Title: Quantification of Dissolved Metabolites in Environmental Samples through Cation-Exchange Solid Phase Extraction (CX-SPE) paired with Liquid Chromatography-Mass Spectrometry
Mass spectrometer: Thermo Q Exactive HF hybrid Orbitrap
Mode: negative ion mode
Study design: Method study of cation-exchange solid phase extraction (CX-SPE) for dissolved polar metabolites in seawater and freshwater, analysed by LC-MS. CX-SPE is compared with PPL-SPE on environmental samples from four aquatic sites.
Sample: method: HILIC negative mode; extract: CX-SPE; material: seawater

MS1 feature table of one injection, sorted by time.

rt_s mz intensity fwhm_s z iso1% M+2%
5 225.046 2.9e5 4 - - -
5 142.997 2.2e5 5 - - -
5 242.049 1.9e5 4 - - -
5 197.015 1.8e5 4 - - -
5 211.277 1.8e5 6 - - -
5 212.878 1.8e5 8 - - -
5 148.112 1.8e5 8 - - -
5 198.022 1.5e5 4 - - -
5 91.041 1.1e5 5 - - -
5 93.020 1.0e5 10 - - -
5 91.980 7.6e4 7 - - -
5 135.035 7.5e4 17 - - -
5 146.097 6.7e4 12 - - -
5 112.003 5.4e4 11 - - -
5 155.003 4.3e4 5 - - -
6 95.951 1.7e5 4 - - -
6 224.038 1.4e5 5 - - -
6 189.985 1.4e5 4 - - -
6 172.007 6.9e4 4 - - -
6 289.980 5.7e4 4 - - -
6 201.010 4.3e4 4 - - -
8 71.013 1.9e5 15 - - -
8 115.920 1.7e5 6 - - -
8 82.953 1.6e5 8 - - -
8 74.024 1.4e5 15 - - -
8 72.992 1.3e5 14 - - -
8 63.991 1.3e5 3 - - -
8 115.039 1.3e5 14 - - -
8 112.014 1.1e5 10 - - -
8 99.008 8.4e4 6 - - -
8 122.024 6.9e4 14 - - -
8 64.969 6.9e4 7 - - -
8 128.009 6.4e4 13 - - -
9 103.003 1.9e5 7 - - -
9 114.019 1.9e5 13 - - -
9 112.998 1.8e5 13 - - -
9 112.985 1.7e5 18 - - -
9 99.055 1.7e5 6 - - -
9 212.019 1.5e5 10 - - -
9 61.004 7.2e4 11 - - -
